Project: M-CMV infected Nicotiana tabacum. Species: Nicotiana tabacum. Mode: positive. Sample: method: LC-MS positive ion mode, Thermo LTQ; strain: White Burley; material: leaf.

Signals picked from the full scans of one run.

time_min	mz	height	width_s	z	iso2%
0.74	231.0	6.9e4	2	1	-
0.75	116.0	4.9e5	2	1	-
0.75	434.1	4.4e5	2	1	4
0.75	86.0	3.0e5	2	1	-
0.75	234.1	7.0e4	2	-	-
0.75	417.0	6.8e4	2	1	7
0.76	193.1	2.9e5	3	1	-
0.76	370.2	6.0e4	2	-	-
0.77	272.1	2.9e5	2	1	-
0.77	98.0	2.4e5	2	1	-
0.77	226.2	1.6e5	3	1	-
0.78	286.1	3.4e5	3	-	-
0.78	118.0	2.7e5	2	-	-
0.79	131.1	2.9e5	2	1	-
0.80	104.1	6.2e4	2	-	-
0.81	210.1	2.2e6	2	1	2
0.81	242.0	2.3e5	3	1	-
0.82	174.2	1.6e5	2	-	-
0.82	175.2	7.0e4	2	1	-
0.82	360.1	1.4e6	2	1	3
0.82	255.2	4.1e5	1	1	3
0.82	702.0	8.1e4	2	1	5
0.83	335.1	1.1e5	2	1	4
0.84	179.1	1.4e5	2	-	-
0.84	144.0	1.2e5	2	-	-
0.84	150.0	7.8e4	2	-	-
0.86	102.0	1.2e6	2	1	-
0.86	84.0	8.6e5	2	1	-
0.86	272.2	6.3e4	2	1	7
0.87	330.2	1.0e5	2	-	-
0.88	256.1	8.5e4	2	1	-
0.88	161.1	7.4e4	2	1	-
0.89	152.0	2.7e6	3	1	1
0.89	135.0	8.1e5	3	-	-
0.89	322.0	2.1e5	4	1	4
0.89	166.9	7.6e4	3	-	-
0.91	136.1	2.7e6	2	1	-
0.92	330.2	9.1e4	2	1	6
0.94	146.1	6.6e5	2	1	-
0.95	244.2	1.3e5	2	1	-
0.96	118.0	1.2e6	2	1	1
0.97	130.1	3.4e5	2	1	-
0.99	256.1	3.0e5	2	1	3
0.99	86.1	6.6e4	2	-	-
1.00	242.1	1.7e5	2	1	-
1.03	132.0	2.7e5	2	-	-
1.03	192.2	6.4e4	2	1	-
1.04	168.1	1.2e5	2	-	-
1.07	149.1	1.3e6	2	1	-
1.08	170.1	4.5e6	2	1	1
1.08	338.9	2.1e5	2	1	-
1.09	240.2	6.8e5	2	1	-
1.09	102.1	3.6e5	2	-	-
1.10	142.1	9.1e4	2	-	-
1.11	153.1	2.1e7	2	1	4
1.11	304.8	3.2e5	2	1	9
1.11	304.1	8.4e4	3	-	-
1.13	150.1	1.6e5	2	-	-
1.15	179.1	4.8e5	2	1	-
1.15	240.2	3.1e5	1	1	2
1.15	356.1	7.5e4	2	-	-
1.16	323.8	6.1e4	2	-	-
1.17	163.1	5.9e7	2	1	1
1.17	324.7	7.6e5	2	1	2
1.17	324.1	1.5e5	3	-	-
1.17	360.9	8.0e4	2	1	-
1.19	222.1	1.5e5	3	1	-
1.20	93.0	3.4e5	4	1	-
1.27	210.0	2.8e5	5	1	-
1.27	159.1	1.3e5	13	-	-
1.28	202.2	6.2e5	2	1	-
1.28	316.0	8.3e4	2	1	-
1.28	199.1	7.5e4	2	1	-
1.30	179.2	3.5e5	2	-	-
1.31	161.1	5.3e6	2	-	-
1.31	332.3	2.6e5	2	1	3
1.31	96.3	6.4e4	2	-	-
1.32	124.0	2.7e5	2	1	-
1.32	130.0	1.1e5	2	1	-
1.36	186.1	4.6e6	2	1	1
1.36	138.1	1.0e6	1	1	1
1.36	371.1	4.9e5	1	1	6
1.36	370.3	7.3e4	2	-	-
1.36	367.1	8.3e4	2	1	11
1.37	182.2	3.6e5	2	1	-
1.38	245.0	3.8e5	2	1	4
1.38	177.1	7.4e4	2	-	-
1.41	256.1	3.2e5	2	1	-
1.44	168.1	2.2e5	2	-	-
1.44	102.1	1.1e5	20	-	-
1.45	205.1	1.2e5	3	-	-
1.45	291.2	7.6e4	1	1	7
1.46	286.2	9.2e4	1	1	-
1.47	132.1	1.3e6	2	1	1
1.47	176.1	1.2e5	2	-	-
1.47	123.1	7.4e4	2	-	-
1.47	307.0	6.9e4	2	1	10
1.48	166.1	6.5e4	2	-	-
1.52	135.1	2.1e7	2	1	1
1.52	268.9	7.5e5	2	1	2
1.52	208.0	9.5e4	2	-	-
1.52	268.2	9.3e4	4	-	-
1.52	157.1	6.0e4	2	-	-
1.52	132.1	1.1e6	2	1	-
1.52	265.9	7.4e4	2	-	-
1.55	284.1	3.1e5	1	1	-
1.56	168.1	1.1e5	2	-	-
1.56	126.1	8.1e4	2	-	-
1.62	237.9	6.6e4	1	-	-
1.64	169.1	2.2e5	2	-	-
1.68	270.1	1.5e5	2	1	-
1.68	340.2	6.0e4	2	1	10
1.69	88.0	2.5e6	2	1	-
1.69	161.0	7.1e4	3	-	-
1.69	366.1	6.0e4	3	1	-
1.71	168.1	9.5e4	2	-	-
1.74	95.7	7.1e4	7	-	-
1.75	287.2	7.1e4	3	1	-
1.77	270.1	2.9e5	2	1	-
1.77	282.2	2.3e5	3	1	-
1.81	220.1	8.6e5	2	1	6
1.81	439.1	1.3e5	1	1	15
1.85	185.0	6.1e4	2	-	-
1.88	243.3	1.2e5	2	1	-
1.88	303.3	6.8e4	2	-	-
1.88	174.1	5.3e6	2	1	1
1.88	347.2	1.8e5	2	1	-
1.89	173.1	2.1e6	2	-	-
1.89	172.2	1.5e6	2	-	-
1.89	346.2	1.7e5	2	-	-
1.89	345.2	1.3e5	2	-	-
1.89	344.2	7.0e4	2	-	-
1.90	171.2	5.5e5	2	-	-
1.90	400.3	7.3e4	1	-	-
1.91	166.0	5.0e6	2	1	1
1.91	331.1	2.1e5	3	1	5
1.91	188.1	6.9e4	2	1	-
1.93	100.1	9.1e4	2	-	-
1.96	122.0	5.0e6	2	1	-
1.96	195.0	7.1e4	2	-	-
1.96	400.1	7.0e4	3	1	10
1.98	96.2	2.3e5	4	-	-
2.01	95.9	1.7e5	3	-	-
2.02	184.1	6.7e4	2	-	-
2.03	348.1	1.1e5	2	1	-
2.03	212.1	8.6e4	2	-	-
2.03	182.1	6.7e4	3	-	-
2.05	316.3	2.0e5	2	1	-
2.09	220.2	4.7e5	2	1	3
2.09	461.0	7.5e4	2	1	10
2.09	242.2	7.2e4	2	1	-
2.11	250.2	2.0e5	2	1	-
2.14	448.4	3.1e5	2	1	5
2.16	280.2	9.7e4	2	1	-
2.19	319.3	3.2e5	2	1	1
2.19	173.1	9.0e4	2	-	-
2.20	300.5	1.2e5	2	-	-
2.20	599.5	6.7e4	2	1	9
2.21	161.1	1.7e5	2	1	-
2.22	96.2	1.9e5	4	-	-
2.24	210.1	8.5e6	2	1	2
2.24	419.2	1.5e6	2	1	5
2.24	890.2	6.8e4	1	1	-
2.24	209.3	1.1e6	2	-	-
2.24	418.3	3.5e5	2	-	-
2.24	232.2	8.4e4	2	1	-
2.24	515.2	6.8e4	2	1	13
2.26	205.1	6.9e5	2	1	2
2.28	316.3	4.5e5	2	1	4
2.31	95.7	1.0e5	5	-	-
2.31	256.1	7.4e4	2	1	-
2.32	130.1	1.9e6	2	1	-
2.33	300.4	1.4e5	2	1	-
2.34	545.2	1.4e5	2	1	5
2.35	231.2	1.6e5	2	1	-
2.35	387.1	6.8e4	2	1	9
2.37	318.2	2.4e5	2	1	2
2.37	323.3	8.5e4	2	1	-
2.38	84.0	6.9e4	75	-	-
2.43	95.8	1.3e5	5	-	-
2.46	308.3	6.8e4	2	1	-
2.53	114.0	4.6e5	2	1	-
2.53	300.2	6.4e4	2	-	-
2.62	197.1	6.2e5	2	-	-
2.62	198.0	2.1e5	2	1	-
2.62	404.0	1.4e5	2	1	-
2.62	195.9	1.0e5	23	-	-
2.64	170.1	7.6e5	2	1	-
2.64	191.1	3.3e5	2	-	-
2.64	187.1	1.7e5	3	1	-
2.64	359.1	1.3e5	2	-	-
2.64	192.2	1.0e5	2	1	-
2.64	360.1	8.4e4	2	1	9
2.64	291.2	6.1e4	3	-	-
2.64	169.1	2.6e6	2	-	-
2.64	168.3	5.1e5	2	-	-
2.64	358.3	8.0e4	2	-	-
2.65	375.1	6.8e4	2	-	-
2.66	185.1	9.9e6	2	1	-
2.66	369.0	2.2e6	2	1	4
2.66	207.1	8.7e5	2	1	-
2.66	391.0	8.5e5	2	1	4
2.66	201.9	5.1e5	2	1	-
2.66	623.1	1.6e5	2	1	12
2.66	390.3	1.5e5	2	-	-
2.66	201.2	1.1e5	3	-	-
2.67	368.3	5.0e5	1	-	-
2.67	606.3	9.3e4	2	1	24
2.68	184.3	6.4e5	3	-	-
2.68	206.2	6.3e4	3	-	-
2.68	386.2	7.0e4	2	1	-
2.69	347.4	6.0e4	3	1	8
2.73	344.3	7.1e4	2	1	-
2.74	196.0	8.2e4	5	-	-
2.76	400.7	2.6e5	3	1	-
2.76	222.1	1.5e5	2	1	-
2.76	477.5	6.9e4	2	-	-
2.77	200.1	2.4e7	2	1	-
2.77	202.0	7.5e6	2	1	1
2.77	398.9	7.1e5	2	1	-
2.77	400.9	4.5e5	2	1	21
2.77	478.0	9.9e4	2	1	-
2.77	398.2	8.5e4	3	-	-
2.77	851.8	8.2e4	2	1	-
2.77	331.2	7.9e4	2	1	-
2.77	849.8	6.2e4	3	-	-
2.80	430.4	6.8e4	2	-	-
2.80	95.5	6.6e4	4	-	-
2.82	406.2	2.3e5	2	1	7
2.82	175.2	6.2e4	2	-	-
2.83	411.3	1.7e5	2	1	-
2.84	169.1	1.3e5	4	-	-
2.84	312.1	9.8e4	2	-	-
2.84	370.0	7.5e4	2	1	-
2.84	398.2	7.6e4	2	1	-
2.85	252.1	6.4e4	2	1	-
2.86	420.2	1.4e5	2	1	-
2.86	425.4	6.7e4	3	1	-
2.88	288.2	2.0e5	2	1	8
2.89	388.2	7.7e4	3	1	-
2.89	440.2	7.0e4	2	1	-
2.89	204.1	1.0e5	2	-	-
2.91	312.2	1.5e5	3	1	9
2.91	700.2	1.1e5	2	1	11
2.91	705.4	6.0e4	2	1	-
2.92	96.0	3.2e5	17	-	-
2.96	377.3	1.7e5	2	1	-
2.97	124.1	1.1e5	2	1	-
2.97	214.2	6.7e4	2	-	-
2.98	244.1	6.4e6	2	1	-
2.98	246.1	6.1e6	2	1	1
2.98	488.9	1.8e5	2	1	-
2.98	490.8	1.1e5	2	1	-
2.98	266.0	8.0e4	3	1	-
2.98	268.1	6.5e4	3	1	14
2.99	486.8	1.2e5	3	1	-
2.99	95.6	1.0e5	11	-	-
3.01	166.1	8.1e4	2	-	-
3.02	387.0	1.5e5	2	1	-
3.02	409.4	7.5e4	2	1	-
3.02	195.2	6.0e4	6	-	-
3.03	197.1	3.5e5	2	-	-
3.03	198.1	1.3e5	3	-	-
3.03	218.2	7.0e4	2	-	-
3.04	196.1	4.1e5	2	-	-
3.04	519.2	1.7e5	2	1	-
3.04	432.3	9.5e4	2	1	-
3.04	559.4	6.2e4	2	1	-
3.05	406.2	5.6e5	2	1	5
3.05	411.4	2.4e5	2	1	8
3.05	209.1	1.5e5	2	1	-
3.05	405.5	1.4e5	2	-	-
3.05	799.0	9.1e4	2	1	10
3.07	182.1	7.7e4	3	-	-
3.08	279.1	3.2e5	49	-	-
3.08	370.1	2.8e5	2	1	5
3.08	102.1	1.5e5	105	-	-
3.08	304.1	1.0e5	26	-	-
3.08	375.2	7.4e4	2	1	10
3.11	201.2	1.1e5	2	-	-
3.13	423.3	1.1e5	2	1	-
3.16	537.2	6.4e5	2	1	8
3.16	559.4	1.7e5	2	1	6
3.16	536.5	1.3e5	4	-	-
3.16	476.4	6.6e4	2	1	-
3.19	193.1	1.1e5	2	1	-
3.19	400.2	6.5e4	2	-	-
3.21	688.4	1.3e5	2	1	12
3.22	234.1	7.5e6	2	1	2
3.22	217.2	1.6e6	2	1	2
3.22	455.1	4.9e5	2	1	5
3.22	239.1	4.0e5	2	1	-
3.22	538.2	6.1e4	2	-	-
3.25	188.1	2.4e5	2	1	-
3.25	210.1	7.2e4	2	-	-
3.26	492.2	1.3e5	2	1	8
3.26	489.3	8.8e4	2	1	-
3.26	305.2	8.0e4	2	-	-
3.26	466.9	7.3e4	2	1	-
3.26	497.4	6.1e4	2	1	-
3.27	266.2	2.6e5	2	1	-
3.27	271.2	6.3e4	2	-	-
3.27	172.2	7.7e4	3	-	-
3.29	96.0	3.1e5	15	-	-
3.30	236.1	1.9e5	2	1	-
3.32	374.2	8.7e4	2	1	-
3.33	321.2	8.7e5	2	1	3
3.33	343.3	2.3e5	2	1	5
3.33	663.3	2.2e5	2	1	10
3.33	623.2	1.3e5	2	1	8
3.33	338.0	1.2e5	2	1	10
3.33	641.0	7.7e4	2	1	14
3.35	688.3	1.2e5	2	1	14
3.35	704.2	6.3e4	2	1	-
3.39	321.2	4.5e5	2	1	3
3.39	343.2	1.4e5	2	1	-
3.39	411.4	8.4e4	3	1	15
3.41	305.2	9.5e4	2	1	-
3.45	151.1	9.7e5	2	1	3
3.45	389.4	1.9e5	2	1	-
3.46	150.1	7.7e4	2	-	-
3.46	197.1	1.2e5	2	-	-
3.46	192.1	8.2e4	2	1	-
3.50	538.2	6.3e4	2	1	-
3.52	389.4	5.3e5	2	-	-
3.52	390.4	3.1e5	2	1	7
3.52	388.5	8.4e4	2	-	-
3.53	305.2	2.1e5	2	1	-
3.53	327.3	7.3e4	2	1	-
3.54	218.3	7.4e5	2	1	-
3.57	315.3	1.2e5	2	1	-
3.57	841.4	7.1e4	2	1	19
3.58	95.6	1.3e5	20	-	-
3.59	199.1	5.0e6	2	1	2
3.59	411.3	9.2e4	2	1	-
3.60	198.1	1.8e7	2	-	-
3.60	181.2	5.8e6	2	-	-
3.60	203.1	3.8e6	2	-	-
3.60	180.2	1.7e6	2	-	-
3.60	182.2	1.6e6	2	1	2
3.60	204.1	1.0e6	2	1	-
3.60	383.0	4.8e5	2	-	-
3.60	377.7	3.9e5	2	1	10
3.60	384.1	2.8e5	2	1	11
3.60	382.2	9.7e4	2	-	-
3.60	234.9	7.9e4	2	-	-
3.60	135.1	5.5e5	3	-	-
3.60	202.2	4.3e5	2	-	-
3.60	179.2	2.3e5	2	-	-
3.60	151.1	1.9e5	3	-	-
3.60	136.1	1.5e5	4	1	-
3.60	446.1	1.0e5	3	-	-
3.60	233.1	9.5e4	2	-	-
3.60	219.1	7.6e4	2	-	-
3.61	262.3	3.2e5	2	1	-
3.61	134.1	6.2e4	4	-	-
3.62	96.1	2.3e5	3	-	-
3.62	357.3	8.1e4	2	1	-
3.63	841.4	3.3e5	2	1	16
3.63	863.6	9.2e4	2	1	19
3.63	335.2	8.3e4	2	1	-
3.64	700.2	3.5e5	2	1	9
3.64	722.5	8.2e4	2	1	-
3.67	322.2	9.5e4	2	-	-
3.68	411.4	8.7e4	2	1	-
3.69	823.3	5.7e5	2	1	12
3.69	845.5	1.2e5	2	1	15
3.69	388.3	6.2e4	2	1	-
3.74	370.5	7.9e4	4	-	-
3.75	371.1	5.8e5	2	1	4
3.75	393.3	3.0e5	2	1	7
3.75	523.5	1.7e5	2	1	17
3.75	209.2	9.6e4	2	-	-
3.75	763.2	9.4e4	1	1	-
3.75	522.5	2.2e5	2	-	-
3.78	839.3	1.9e5	2	1	15
3.81	316.1	9.0e4	2	1	-
3.81	321.3	7.2e4	2	1	-
3.83	150.1	5.0e5	2	-	-
3.83	151.1	1.6e5	3	-	-
3.83	534.1	1.0e5	2	1	-
3.84	180.1	2.4e5	3	-	-
3.86	95.4	7.7e4	3	-	-
3.86	254.1	9.8e4	2	1	-
3.86	319.2	6.3e4	2	1	-
3.87	393.3	9.5e4	2	1	-
3.87	388.1	7.1e4	3	-	-
3.89	821.3	1.7e5	2	1	-
3.89	823.3	8.0e4	2	1	22
3.91	457.2	1.4e6	2	1	5
3.91	479.4	6.7e5	2	1	5
3.91	473.9	6.0e5	2	1	-
3.91	930.1	8.9e4	2	1	-
3.91	472.8	6.3e4	2	-	-
3.92	395.4	1.1e5	2	1	-
3.92	373.2	1.0e5	2	1	-
3.92	171.2	2.0e5	2	-	-
3.92	194.1	1.6e5	2	-	-
3.93	228.1	9.4e4	2	1	-
3.94	319.1	8.4e4	2	1	-
